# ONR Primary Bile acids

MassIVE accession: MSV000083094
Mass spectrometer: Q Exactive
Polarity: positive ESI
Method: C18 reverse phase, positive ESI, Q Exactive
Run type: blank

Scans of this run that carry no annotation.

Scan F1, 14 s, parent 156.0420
    (156.0421,100)
    (113.9638,44)
    (115.9641,43)
    (72.9374,31)
    (131.9743,30)
    (133.9747,22)
    (90.9478,17)
    (74.9378,15)
    (74.0966,14)
    (130.0631,10)
    (133.9647,9)
    (132.9587,9)
    (92.9481,6)
    (108.9583,5)
    (142.9670,2)
    (140.9514,2)
    (102.9481,2)
    (119.9513,2)
    (57.9353,2)
    (132.9769,2)
    (74.9276,2)
    (114.9654,2)

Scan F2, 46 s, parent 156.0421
    (113.9637,100)
    (156.0422,98)
    (72.9374,65)
    (131.9742,63)
    (90.9478,33)
    (74.0966,21)
    (130.0629,11)
    (108.9583,10)
    (115.9641,10)
    (114.9649,5)
    (132.9591,4)
    (132.9763,4)
    (140.9514,3)
    (133.9746,3)
    (73.9380,3)
    (142.9671,2)
    (74.9377,2)

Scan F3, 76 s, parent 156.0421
    (156.0421,100)
    (113.9637,83)
    (72.9374,54)
    (131.9742,49)
    (90.9477,26)
    (74.0968,14)
    (130.0629,12)
    (115.9642,12)
    (108.9582,11)
    (132.9585,8)
    (114.9648,4)
    (74.9377,3)
    (142.9673,3)
    (132.9766,3)
    (102.9482,2)
    (140.9510,2)
    (73.9379,2)
    (58.0656,2)
    (137.9644,2)

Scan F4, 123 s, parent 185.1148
    (185.1149,100)
    (84.9598,36)
    (162.0072,12)
    (102.9701,11)
    (120.9808,9)
    (134.0124,4)
    (163.1146,4)
    (143.9959,3)
    (142.1588,2)
    (93.0367,2)
    (79.0210,2)
    (93.9927,2)
    (61.0109,2)
    (66.0699,2)
    (95.0161,2)
    (86.0491,2)

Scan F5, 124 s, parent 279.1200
    (279.1202,100)
    (80.9480,33)
    (104.0834,6)
    (209.9067,6)
    (175.0315,6)
    (96.9334,5)
    (78.9174,5)

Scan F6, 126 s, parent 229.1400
    (229.1415,100)
    (109.0483,3)
    (163.8404,3)
    (124.0862,2)

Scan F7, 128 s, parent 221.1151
    (221.1148,100)
    (156.9694,29)
    (84.9597,13)
    (90.9767,12)
    (175.0277,10)
    (138.9591,9)
    (172.1705,8)
    (178.8506,6)
    (171.8275,6)

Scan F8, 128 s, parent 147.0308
    (124.0150,100)
    (123.9644,59)
    (142.0256,16)
    (64.9276,12)
    (119.0854,8)
    (122.0192,7)
    (97.0075,6)
    (105.9539,3)
    (147.0320,3)
    (119.0493,2)
    (72.9892,2)
    (69.1006,2)
    (104.9079,2)

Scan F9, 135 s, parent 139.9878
    (116.9719,100)
    (74.0967,48)
    (57.9352,17)
    (72.9374,12)
    (56.9653,11)
    (90.9476,8)
    (113.9638,6)
    (98.9612,5)
    (114.0888,4)
    (139.9882,4)
    (131.9741,4)
    (97.0649,4)
    (67.9351,3)
    (56.9427,3)
    (83.0492,2)
    (118.9673,2)
    (111.9683,2)
    (70.9420,2)
    (108.9582,2)
    (118.9430,2)

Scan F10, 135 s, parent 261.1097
    (261.1095,100)
    (84.9597,18)
    (256.8841,9)
    (58.0657,7)
    (186.0196,6)
    (67.9938,5)

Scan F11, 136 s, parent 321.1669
    (321.1682,100)
    (263.1237,12)
    (274.8516,9)
    (256.8422,6)
    (240.2165,5)

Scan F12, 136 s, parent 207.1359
    (115.9641,100)
    (207.1362,62)
    (133.9747,52)
    (84.9598,22)
    (184.0017,16)
    (149.0598,9)
    (165.1139,8)
    (165.9910,5)
    (156.9907,5)
    (120.9806,3)
    (143.9967,3)
    (149.1326,3)
    (116.9714,3)
    (189.1641,2)
    (189.1285,2)
    (83.0605,2)
    (119.0853,2)

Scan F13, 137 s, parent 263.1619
    (263.1615,100)
    (123.0196,6)
    (50.9830,5)

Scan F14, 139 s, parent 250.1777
    (250.1773,100)
    (95.0857,6)
    (230.0018,5)
    (101.0429,5)
    (200.8176,5)
    (248.1781,5)
    (120.8322,4)

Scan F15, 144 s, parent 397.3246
    (379.3133,100)
    (397.3251,25)
    (380.3162,19)
    (301.3463,4)
    (136.9691,4)

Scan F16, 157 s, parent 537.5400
    (282.2787,100)
    (281.2943,31)
    (299.3051,22)
    (283.2823,3)
    (500.9323,3)
    (537.5352,3)
    (237.7630,3)
    (130.0448,3)
    (523.9014,3)
    (425.4624,3)
    (153.9890,3)
    (72.9380,2)
    (51.0344,2)

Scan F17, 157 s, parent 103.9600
    (62.9295,100)
    (58.0656,7)

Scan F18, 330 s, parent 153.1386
    (153.1387,100)
    (98.0074,15)
    (89.0020,11)
    (100.0139,5)
    (97.0091,3)
    (88.0041,3)
    (101.0104,3)
    (117.9598,3)
    (107.0125,2)
    (96.0680,2)
    (75.8875,2)

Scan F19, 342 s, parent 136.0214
    (136.0216,100)
    (109.0759,4)
    (91.0542,3)

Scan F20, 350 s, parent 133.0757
    (64.9276,100)
    (123.9644,89)
    (133.0759,15)
    (62.9294,10)
    (105.9537,7)
    (122.9698,5)
    (110.0600,3)
    (121.9662,3)
    (82.9377,2)
    (98.0073,2)
    (89.0020,1)

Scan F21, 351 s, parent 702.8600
    (226.9515,100)
    (158.9641,53)
    (90.9766,50)
    (362.9269,14)
    (294.9383,6)
    (430.9168,2)
    (655.2496,1)
    (550.3250,1)

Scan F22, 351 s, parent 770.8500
    (226.9514,100)
    (158.9642,49)
    (90.9766,40)
    (362.9263,17)
    (430.9149,7)
    (731.0211,2)
    (294.9389,2)

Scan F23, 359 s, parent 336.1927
    (336.1929,100)
    (218.8687,21)
    (80.9479,10)
    (213.1136,6)
    (276.8739,4)
    (124.0869,3)
    (82.9453,3)

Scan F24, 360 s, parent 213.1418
    (149.9404,100)
    (131.9298,27)
    (213.1419,16)
    (121.9565,14)
    (167.9507,11)
    (148.9439,11)
    (90.9032,8)
    (139.9672,7)
    (172.9562,5)
    (88.0757,4)
    (141.0008,4)
    (145.0428,4)
    (195.1314,2)
    (189.9944,2)
    (172.0856,1)
    (108.9142,1)
    (130.9332,1)
    (158.0272,1)
    (89.9061,1)
    (129.0474,1)
    (203.8750,1)

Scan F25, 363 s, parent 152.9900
    (111.9683,100)
    (88.0043,72)
    (97.0095,64)
    (129.9789,59)
    (71.9405,55)
    (70.9420,50)
    (112.9666,49)
    (89.0020,42)
    (98.0072,32)
    (130.9774,31)
    (88.9524,30)
    (148.9770,26)
    (115.9640,17)
    (100.0141,16)
    (130.9665,14)
    (71.9296,13)
    (101.0111,12)
    (111.0202,11)
    (133.9746,11)
    (89.9508,10)
    (106.9629,10)
    (117.9594,9)

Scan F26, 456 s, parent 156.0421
    (113.9637,100)
    (156.0420,82)
    (131.9741,72)
    (72.9373,58)
    (90.9477,36)
    (74.0967,14)
    (115.9640,10)
    (108.9582,9)
    (130.0628,6)
    (132.9767,6)
    (133.9745,4)
    (114.9654,4)
    (132.9589,4)
    (102.9480,4)
    (140.9512,3)
    (142.9671,3)
    (119.9507,2)
    (74.9379,2)
    (115.8383,2)
    (128.9513,2)
    (91.9479,2)
    (60.0397,1)

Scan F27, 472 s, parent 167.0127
    (84.9598,100)
    (142.9673,48)
    (102.9702,37)
    (120.9808,22)
    (143.9670,12)
    (116.9662,12)
    (102.9480,8)
    (149.0237,7)
    (111.0434,6)
    (139.9821,6)
    (125.9642,6)
    (71.9522,5)
    (52.0401,4)

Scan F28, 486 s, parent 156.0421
    (156.0422,100)
    (113.9637,95)
    (131.9742,58)
    (72.9374,54)
    (90.9478,35)
    (74.0967,16)
    (108.9583,14)
    (130.0628,13)
    (132.9586,11)
    (114.9657,10)
    (115.9641,10)
    (132.9762,5)
    (73.9377,4)
    (140.9509,4)
    (102.9483,3)
    (58.0656,2)
    (79.0246,2)
    (149.9865,2)
    (84.8997,2)
    (61.9827,2)
    (56.0016,2)

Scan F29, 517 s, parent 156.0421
    (156.0421,100)
    (113.9637,96)
    (131.9742,64)
    (72.9374,53)
    (90.9478,35)
    (74.0967,14)
    (108.9583,12)
    (130.0629,11)
    (115.9640,10)
    (132.9584,9)
    (102.9486,7)
    (114.9650,5)
    (133.9743,4)
    (132.9763,4)
    (73.9379,3)
    (142.9680,3)
    (140.9513,2)
    (58.0656,2)
    (70.9313,2)

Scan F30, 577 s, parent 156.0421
    (156.0421,100)
    (113.9638,95)
    (131.9743,55)
    (72.9373,50)
    (90.9477,30)
    (74.0967,19)
    (130.0628,13)
    (108.9583,11)
    (73.9378,5)
    (114.9656,4)
    (115.9642,4)
    (132.9750,3)
    (142.9662,3)
    (120.9588,3)
    (56.9651,3)
    (132.9587,3)
    (118.9335,2)
    (61.9290,2)
    (59.9880,2)

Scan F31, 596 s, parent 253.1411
    (253.1422,100)
    (195.0995,37)
    (219.8264,9)

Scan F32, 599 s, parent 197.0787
    (91.0543,100)
    (113.9637,18)
    (131.9748,16)
    (181.1019,6)
    (155.9736,4)
    (72.9375,3)
    (64.0964,3)

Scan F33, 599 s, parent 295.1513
    (295.1517,100)
    (237.1094,32)
    (96.8870,8)
    (125.9401,7)
    (156.9704,7)
    (212.0341,7)
    (100.9494,7)
    (84.0665,6)
    (56.0448,6)

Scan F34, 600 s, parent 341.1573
    (341.1566,100)
    (197.0783,28)
    (253.1412,12)
    (235.1322,7)
    (80.9482,7)
    (327.2310,6)
    (146.0932,5)
    (138.1268,5)
    (54.9224,4)

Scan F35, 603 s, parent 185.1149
    (185.1150,100)
    (84.9598,54)
    (162.0074,24)
    (102.9703,19)
    (163.1152,12)
    (143.9968,10)
    (120.9810,9)
    (93.0369,6)
    (79.0211,6)
    (95.0162,3)
    (53.0007,2)

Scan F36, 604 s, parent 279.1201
    (279.1203,100)
    (80.9480,63)
    (207.1027,10)

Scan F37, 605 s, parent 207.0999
    (84.9598,100)
    (207.0992,50)
    (102.9702,31)
    (143.9967,29)
    (149.0594,13)
    (165.1137,11)
    (125.9860,11)
    (115.9639,11)
    (116.0525,9)
    (120.9808,8)
    (173.2047,7)
    (117.8715,5)
    (63.9563,5)

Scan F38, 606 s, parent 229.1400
    (229.1414,100)
    (172.9063,4)
    (109.1012,4)
    (101.0774,4)
    (212.0424,4)
    (116.1158,3)
    (133.0525,3)

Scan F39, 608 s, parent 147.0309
    (124.0149,100)
    (123.9643,50)
    (142.0254,16)
    (64.9276,8)
    (119.0856,8)
    (122.0194,7)
    (97.0077,4)
    (147.0313,3)
    (119.0499,2)
    (105.9538,2)
    (56.9487,1)
    (66.0345,1)

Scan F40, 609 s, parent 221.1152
    (221.1146,100)
    (156.9689,54)
    (90.9766,21)
    (175.0288,11)
    (84.9600,9)
    (113.9637,8)
    (102.9701,7)
    (80.9956,6)
    (163.0753,5)

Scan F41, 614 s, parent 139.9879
    (116.9719,100)
    (74.0967,63)
    (57.9353,18)
    (56.9653,16)
    (72.9374,14)
    (90.9477,8)
    (113.9638,7)
    (114.0889,6)
    (98.9612,5)
    (139.9882,4)
    (56.9427,4)
    (131.9744,3)
    (67.9351,3)
    (108.9582,3)
    (97.0649,3)
    (70.9421,2)
    (93.0367,2)
    (111.9685,2)
    (75.1001,2)
    (118.9676,2)

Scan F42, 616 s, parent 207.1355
    (207.1361,100)
    (115.9641,93)
    (133.9745,47)
    (84.9600,22)
    (184.0015,16)
    (143.9969,8)
    (165.1135,7)
    (156.9908,4)
    (102.9702,4)
    (116.9717,4)
    (149.0601,3)
    (165.9912,3)
    (149.1324,2)
    (148.0869,2)
    (165.9641,2)
    (83.0606,2)

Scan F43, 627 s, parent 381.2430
    (381.2475,100)
    (145.0430,23)
    (129.0481,15)
    (367.7092,10)
    (86.9629,9)
    (99.9900,9)

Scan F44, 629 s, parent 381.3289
    (381.3298,100)
    (145.0425,17)
    (129.0476,16)
    (184.1829,5)
    (279.0816,5)

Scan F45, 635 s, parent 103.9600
    (62.9295,100)
    (58.0657,9)
    (53.0391,3)
    (60.0812,1)

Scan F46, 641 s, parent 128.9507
    (86.0065,100)
    (111.9684,29)
    (95.0117,27)
    (55.9348,17)
    (59.9306,10)
    (72.9374,9)
    (90.9478,6)
    (128.9505,5)
    (88.0756,5)
    (106.9425,5)
    (124.9536,4)
    (100.1119,4)
    (86.0966,4)
    (88.9080,4)
    (88.9317,3)
    (88.9682,3)
    (118.9670,2)
    (109.9976,2)
    (74.9740,2)
    (80.0206,2)

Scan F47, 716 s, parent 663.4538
    (495.2650,100)
    (439.2028,80)
    (383.1409,54)
    (551.3253,35)
    (327.0784,31)
    (607.3893,25)
    (57.0703,14)
    (496.2690,10)
    (443.2319,7)
    (603.9362,7)
    (146.8311,6)
    (98.9520,5)

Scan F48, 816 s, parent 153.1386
    (153.1386,100)
    (98.0073,14)
    (101.0110,5)
    (89.0020,4)
    (97.0093,4)
    (100.0141,3)
    (88.0045,3)
    (75.9895,2)
    (68.9174,2)
    (54.9474,2)

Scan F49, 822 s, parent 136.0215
    (136.0215,100)
    (109.0759,5)
    (96.0684,3)
    (95.0603,2)
    (108.0805,2)
    (81.9315,2)

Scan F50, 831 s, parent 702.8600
    (226.9515,100)
    (158.9641,49)
    (90.9766,47)
    (362.9256,15)
    (294.9388,5)
    (430.9093,3)
    (683.6805,1)
    (588.8660,1)
    (168.9033,1)

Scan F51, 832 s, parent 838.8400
    (226.9516,100)
    (158.9642,50)
    (90.9766,33)
    (362.9264,23)
    (430.9099,16)
    (294.9381,4)
    (307.2511,2)
    (146.8873,2)
    (369.4208,2)

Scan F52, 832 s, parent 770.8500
    (226.9516,100)
    (158.9641,58)
    (90.9766,45)
    (362.9255,7)
    (430.9159,4)
    (261.9558,4)
    (561.8680,4)
    (555.5679,4)
    (75.0266,3)

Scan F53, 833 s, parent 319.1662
    (319.1660,100)
    (90.9767,17)
    (64.9778,17)
    (219.1383,3)
    (250.9162,2)
    (177.0916,1)
    (105.0959,1)
    (70.9053,1)

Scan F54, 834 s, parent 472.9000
    (64.9778,100)
    (200.9520,88)
    (90.9765,10)
    (414.1153,4)

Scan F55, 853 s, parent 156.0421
    (113.9637,100)
    (72.9374,64)
    (131.9742,58)
    (90.9477,37)
    (108.9583,11)
    (114.9659,9)
    (115.9639,9)
    (132.9763,6)
    (156.0421,4)
    (73.9378,4)
    (133.9746,4)
    (91.9481,3)
    (74.9379,3)
    (92.9480,1)
    (149.9849,1)
    (74.0968,1)

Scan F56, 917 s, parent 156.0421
    (156.0421,100)
    (113.9637,93)
    (72.9374,63)
    (131.9742,62)
    (90.9477,34)
    (74.0967,15)
    (108.9582,11)
    (115.9640,11)
    (130.0627,11)
    (132.9584,10)
    (114.9653,9)
    (132.9761,5)
    (133.9751,4)
    (142.9672,4)
    (102.9481,3)
    (73.9378,3)
    (119.9509,2)
    (114.9485,2)
    (140.9516,2)
    (58.0657,2)
    (113.1087,2)
    (99.8745,2)

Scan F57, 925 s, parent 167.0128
    (84.9598,100)
    (142.9668,38)
    (102.9704,28)
    (120.9808,18)
    (143.9674,18)
    (143.9963,8)
    (116.9662,7)
    (119.9507,5)
    (125.9642,5)
    (102.9483,4)
    (139.9814,4)
    (158.0262,3)
    (83.9297,3)
    (129.8438,3)
    (74.8984,3)
    (54.9989,2)

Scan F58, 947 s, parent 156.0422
    (113.9637,100)
    (156.0421,94)
    (131.9742,67)
    (72.9374,62)
    (90.9477,45)
    (74.0968,16)
    (115.9638,11)
    (108.9582,11)
    (132.9586,10)
    (130.0629,9)
    (114.9654,5)
    (132.9765,3)
    (102.9483,3)
    (74.9378,3)
    (133.9744,2)
    (140.9511,2)
